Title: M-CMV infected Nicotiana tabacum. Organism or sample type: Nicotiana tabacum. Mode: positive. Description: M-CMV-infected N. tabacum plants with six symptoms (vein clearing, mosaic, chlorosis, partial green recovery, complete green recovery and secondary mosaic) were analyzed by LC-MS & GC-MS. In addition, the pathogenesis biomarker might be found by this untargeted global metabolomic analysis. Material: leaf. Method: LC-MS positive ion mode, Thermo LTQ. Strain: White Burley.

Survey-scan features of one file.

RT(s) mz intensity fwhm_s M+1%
126 462.1 2.7e4 2 24
126 310.1 2.3e4 3 -
126 341.1 2.3e4 2 -
126 438.6 1.5e4 2 -
126 355.2 1.5e4 3 -
126 346.2 1.2e4 2 -
126 307.1 1.2e4 3 -
126 474.5 1.2e4 2 28
126 319.3 3.5e4 3 -
126 261.2 2.7e4 2 -
126 238.2 2.0e4 3 -
126 320.3 1.4e4 2 -
126 278.4 3.7e4 3 -
127 265.2 4.2e4 2 -
127 293.5 2.0e4 2 -
127 266.2 1.7e4 3 -
127 111.0 1.3e4 12 -
127 385.3 2.2e4 3 -
127 384.2 2.0e4 3 -
127 214.2 1.9e4 4 -
127 282.1 1.2e4 2 -
128 296.2 5.1e4 2 -
128 257.1 3.1e4 4 -
128 384.9 4.1e4 3 -
128 381.8 1.2e4 2 -
128 227.1 1.1e4 9 -
129 332.2 3.5e4 2 28
129 364.2 3.2e4 2 35
129 235.1 2.5e4 3 -
129 342.1 1.9e4 2 -
129 337.3 1.5e4 2 -
129 465.5 1.2e4 3 -
129 166.1 5.0e4 3 -
129 212.1 4.8e4 2 -
129 230.0 2.7e4 2 -
129 284.2 1.1e4 4 -
129 247.2 3.4e4 2 -
130 301.3 2.0e4 6 -
130 409.4 1.9e4 2 34
131 208.1 2.9e4 3 -
131 155.1 1.4e4 14 -
131 323.1 1.7e4 2 -
132 253.2 3.9e4 2 -
132 354.3 1.5e4 2 -
132 254.2 1.2e4 3 -
132 302.2 1.2e4 9 -
133 146.1 2.5e4 7 -
133 157.1 2.2e4 15 -
133 263.9 1.2e4 2 -
133 141.1 1.2e4 12 -
133 177.1 3.0e4 2 -
133 294.1 2.3e4 5 -
133 80.2 1.7e4 5 -
133 353.4 1.2e4 4 -
133 158.1 2.0e4 5 -
133 390.7 1.8e4 1 -
133 255.2 1.3e4 7 -
133 322.4 1.3e4 6 -
133 330.4 1.2e4 4 -
134 300.3 6.0e4 2 -
134 303.5 4.2e4 3 -
134 231.2 3.6e4 2 -
134 599.6 3.1e4 2 40
134 322.9 6.4e4 2 25
134 307.2 5.2e4 2 29
134 423.5 2.3e4 3 33
134 328.1 2.2e4 4 25
135 387.1 5.3e4 2 31
135 438.6 3.1e4 2 -
135 361.5 2.6e4 2 -
135 362.4 1.5e4 2 -
135 579.3 1.2e4 3 37
135 578.9 5.0e4 2 31
135 370.2 3.7e4 2 38
135 503.8 2.6e4 2 -
135 487.4 2.0e4 3 -
135 438.2 1.6e4 3 -
135 594.3 1.3e4 2 54
135 523.2 1.1e4 2 -
135 441.1 5.1e4 2 30
135 515.3 2.7e4 2 -
135 440.3 2.4e4 3 -
135 681.3 2.3e4 2 -
135 516.4 2.1e4 2 43
135 502.7 1.4e4 4 -
135 282.5 1.4e4 3 -
136 283.2 2.8e4 2 -
136 518.1 2.5e4 2 48
136 486.5 2.1e4 5 -
136 341.1 1.6e4 3 -
136 314.3 1.3e4 5 -
136 666.4 1.3e4 2 -
136 495.6 1.2e4 2 -
137 414.1 2.8e4 2 24
137 413.3 1.9e4 2 -
137 227.1 2.7e4 2 -
137 293.0 1.9e4 2 -
137 276.1 1.8e4 2 -
137 409.0 1.7e4 4 -
137 237.1 1.7e4 3 -
137 380.0 1.4e4 2 40
137 284.1 3.6e4 2 -
137 236.0 2.3e4 8 -
137 385.3 1.8e4 3 -
137 289.2 1.5e4 3 -
138 298.1 4.4e4 3 22
138 338.3 2.9e4 1 32
138 356.1 2.0e4 3 29
138 267.2 1.8e4 2 -
138 342.0 1.4e4 2 -
138 261.3 1.4e4 2 -
138 239.2 1.2e4 11 -
139 421.4 2.5e4 2 27
139 147.0 2.3e4 39 -
139 265.1 2.2e4 2 -
139 165.1 2.2e4 39 -
139 270.1 1.4e4 2 -
139 308.3 1.8e4 2 -
139 247.1 1.1e4 4 -
140 456.3 1.1e4 3 -
140 295.9 4.6e4 6 -
140 545.2 2.8e4 2 30
141 442.1 5.3e4 2 23
141 238.2 1.5e4 4 -
141 351.7 1.4e4 7 -
141 882.7 1.3e4 1 49
141 336.2 1.2e4 2 -
141 392.2 2.9e4 2 -
141 312.1 2.6e4 3 32
141 193.2 1.4e4 8 -
141 387.1 5.8e4 3 33
141 342.1 4.8e4 2 31
141 347.2 2.1e4 2 -
141 386.3 1.9e4 3 -
141 473.2 1.7e4 2 -
141 354.2 1.5e4 3 30
141 349.4 1.2e4 2 -
142 599.5 2.9e4 2 29
142 408.1 2.5e4 2 -
142 176.1 6.5e4 2 -
142 323.3 4.3e4 3 -
142 242.2 1.5e4 2 -
142 519.0 1.2e4 3 -
143 281.2 3.2e4 2 -
143 316.9 2.7e4 1 -
143 117.0 2.5e4 2 -
143 263.2 1.6e4 3 -
143 445.9 1.4e4 3 -
143 697.2 1.3e4 3 55
144 138.1 4.9e4 2 -
144 322.1 3.0e4 2 -
144 300.1 2.7e4 2 -
144 253.2 1.9e4 2 -
144 144.1 1.8e4 41 -
144 156.2 1.3e4 3 -
144 303.5 1.5e4 3 -
145 502.1 4.0e4 2 30
145 230.1 1.6e4 4 -
145 118.0 4.4e4 37 -
145 116.0 3.2e4 55 -
145 260.1 3.0e4 2 -
145 85.1 2.8e4 22 -
145 353.2 2.3e4 3 -
145 340.2 2.1e4 2 34
145 221.1 2.1e4 2 -
146 373.3 1.3e4 3 -
146 416.2 1.2e4 3 -
146 226.1 1.7e4 3 -
147 374.1 2.1e4 3 -
147 106.9 1.4e4 21 -
147 335.0 1.4e4 3 -
148 189.1 3.0e4 2 -
148 127.1 1.9e4 22 -
148 80.2 1.7e4 5 -
148 224.1 1.5e4 21 -
148 265.4 1.4e4 3 -
148 177.1 1.3e4 6 -
148 105.1 4.6e4 8 -
148 294.3 1.7e4 10 -
148 446.2 1.3e4 7 -
148 376.1 1.3e4 4 -
148 295.9 4.0e4 19 -
148 371.4 3.2e4 2 -
148 355.2 2.4e4 4 37
148 297.0 1.4e4 2 -
148 377.3 1.4e4 2 -
149 583.8 2.9e4 3 -
149 354.9 2.8e4 3 32
149 292.4 2.7e4 4 -
149 581.7 2.2e4 8 -
149 308.3 6.4e4 2 27
149 389.6 3.6e4 5 -
149 310.2 2.4e4 3 -
150 597.7 1.9e4 5 34
150 272.2 1.7e4 4 -
150 200.1 3.0e4 23 -
151 333.3 5.9e4 2 -
151 334.4 2.4e4 2 -
151 262.2 1.1e4 11 -
151 330.2 1.1e4 5 -
151 145.9 6.2e4 2 -
151 496.4 3.9e4 2 -
151 145.1 2.4e4 45 -
151 497.5 2.3e4 2 38
152 392.0 5.8e4 2 28
152 276.0 3.9e4 2 30
152 604.1 2.9e4 3 42
152 403.1 2.1e4 3 -
152 249.1 1.8e4 2 -
152 356.2 2.2e4 2 -
152 244.2 1.7e4 5 -
152 201.0 3.8e4 9 -
152 413.2 2.4e4 2 -
152 194.0 2.3e4 11 -
152 314.3 1.4e4 2 -
153 318.1 1.9e4 2 -
153 353.2 1.3e4 3 -
154 389.6 2.7e4 4 -
154 235.2 1.7e4 22 -
154 268.2 1.3e4 5 -
154 232.1 2.9e4 2 -
154 162.1 2.6e4 21 -
154 230.1 2.0e4 3 -
154 158.1 1.6e4 6 -
154 86.2 1.3e4 23 -
155 366.1 1.5e4 4 -
155 578.3 1.4e4 2 -
155 344.0 2.2e4 2 -
155 156.3 1.3e4 3 -
155 583.5 1.3e4 5 -
156 263.2 1.7e4 3 -
156 637.6 1.1e4 2 -
156 363.0 1.3e4 6 -
156 220.1 3.1e4 6 -
156 258.3 2.7e4 2 -
156 252.1 2.5e4 2 -
156 483.9 2.0e4 4 -
156 500.4 1.9e4 6 -
156 129.1 1.8e4 22 -
156 365.3 1.2e4 3 -
157 219.1 6.5e4 2 -
157 227.2 4.7e4 2 -
157 179.1 4.3e4 2 -
157 215.0 3.9e4 3 -
157 213.1 3.0e4 5 -
157 251.0 3.0e4 3 -
157 393.3 2.3e4 2 -
157 218.1 2.1e4 10 -
157 143.1 2.1e4 54 -
157 229.1 1.9e4 2 -
157 257.1 1.7e4 3 -
157 394.2 1.2e4 4 -
157 604.5 1.1e4 3 -
157 225.2 2.8e4 2 -
157 240.1 2.2e4 2 -
157 516.4 1.6e4 3 41
157 471.3 1.5e4 2 -
157 582.3 1.5e4 8 -
157 253.2 1.3e4 7 -
157 725.3 1.2e4 3 -
158 288.1 1.8e4 8 -
158 289.2 1.7e4 4 -
158 300.1 3.2e4 3 -
158 221.2 3.0e4 2 -
158 450.1 2.5e4 3 31
158 426.1 2.3e4 2 -
158 468.8 2.0e4 2 49
158 437.1 2.0e4 4 -
158 387.9 1.7e4 2 -
158 536.2 1.5e4 5 -
158 367.3 1.3e4 2 -
158 241.2 1.2e4 9 -
158 248.1 1.1e4 5 -
159 337.9 5.7e4 2 -
159 254.1 5.4e4 2 -
159 190.1 4.1e4 2 -
159 336.0 3.2e4 2 -
159 265.2 2.8e4 2 -
159 357.5 2.2e4 3 -
159 421.2 2.0e4 1 -
159 427.2 1.9e4 3 -
159 436.2 1.9e4 2 -
159 428.1 1.7e4 3 -
159 364.3 1.5e4 3 -
159 412.3 1.4e4 4 -
159 429.0 1.3e4 2 -
159 560.1 1.3e4 2 -
159 299.2 1.2e4 8 -
159 242.1 1.2e4 2 -
159 395.3 1.2e4 5 -
159 575.2 4.9e4 3 37
159 439.1 3.5e4 2 39
159 351.5 2.7e4 2 -
159 578.3 2.2e4 3 50
159 512.2 2.0e4 2 -
159 335.1 1.9e4 4 -
159 270.4 1.8e4 2 -
159 565.0 1.3e4 1 45
159 689.2 1.2e4 4 -
159 397.2 1.2e4 2 -
159 462.2 1.2e4 7 -
159 574.9 4.9e4 3 -
159 216.1 3.4e4 3 -
159 590.2 3.2e4 3 -
159 381.4 2.8e4 2 -
159 272.2 1.8e4 4 -
159 513.0 1.5e4 2 -
159 614.3 1.2e4 4 -
160 574.2 6.6e4 2 -
160 607.1 5.2e4 2 61
160 597.0 3.7e4 2 -
160 434.0 3.4e4 3 39
160 628.3 3.2e4 2 50
160 611.3 2.7e4 2 59
160 110.0 2.0e4 2 -
160 422.2 1.9e4 3 -
160 577.2 1.8e4 4 -
160 596.2 1.6e4 3 -
160 522.6 1.6e4 2 -
160 485.2 1.4e4 2 -
160 613.3 1.3e4 2 -
160 625.4 1.3e4 2 -
160 616.4 1.2e4 3 -
160 459.3 1.1e4 4 -
160 609.2 6.0e4 2 34
160 258.1 5.3e4 2 -
160 594.3 3.0e4 2 47
160 244.3 2.7e4 3 -
160 484.4 2.5e4 3 -
160 259.1 2.2e4 2 -
160 453.4 1.9e4 5 -
160 347.2 1.8e4 2 -
160 592.1 1.7e4 2 -
160 405.8 1.7e4 2 -
160 373.6 1.6e4 2 -
160 517.3 1.5e4 6 -
160 433.2 1.5e4 3 -
160 456.4 1.4e4 4 -
160 631.6 1.3e4 3 -
160 317.2 1.3e4 2 -
160 514.4 1.3e4 3 -
160 558.3 1.3e4 3 -
160 400.6 1.2e4 4 -
161 150.1 6.3e4 8 -
161 206.2 4.6e4 2 -
161 389.3 2.8e4 4 -
161 363.3 2.2e4 17 -
161 413.3 1.7e4 3 -
161 569.6 1.6e4 3 -
161 423.3 1.3e4 2 -
161 458.3 1.2e4 2 -
161 290.8 4.1e4 4 -
161 183.1 3.0e4 3 -
161 316.1 2.8e4 3 -
161 501.3 2.5e4 3 40
161 302.2 2.3e4 4 -
161 319.1 1.2e4 4 -
161 493.5 3.5e4 2 29
161 516.8 2.4e4 7 -
161 286.3 1.9e4 4 -
161 158.1 1.4e4 6 -
161 175.1 1.3e4 7 -
161 725.3 1.2e4 3 57
162 191.1 3.4e4 4 -
162 174.1 3.4e4 2 -
162 567.6 1.3e4 3 -
162 407.1 1.2e4 6 -
162 702.1 2.2e4 2 42
162 82.3 1.5e4 3 -
163 334.3 5.0e4 2 -
163 194.1 2.4e4 5 -
163 336.2 1.9e4 2 -
163 133.0 1.9e4 7 -
163 499.6 1.2e4 3 -
164 105.2 3.1e4 4 -
164 245.2 2.8e4 4 -
164 332.9 1.8e4 5 -
164 465.3 1.3e4 2 -
164 460.1 1.2e4 2 -
164 212.2 3.9e4 2 -
164 348.3 3.6e4 2 34
164 85.0 2.6e4 5 -
164 358.2 2.0e4 3 -
164 86.2 1.6e4 5 -
164 414.3 1.2e4 3 37
164 172.2 1.7e4 6 -
164 265.2 1.5e4 3 -
164 239.2 1.2e4 3 -
164 329.2 1.1e4 2 -
165 190.1 2.8e4 5 -
165 516.4 1.4e4 5 -
165 301.2 2.9e4 6 -
165 161.1 2.8e4 6 -
165 209.2 2.6e4 2 -
165 297.1 1.9e4 2 -
165 235.0 1.5e4 2 -
165 468.1 1.5e4 3 -
165 256.2 1.3e4 3 -
165 470.1 1.2e4 2 -
166 303.5 3.7e4 5 -
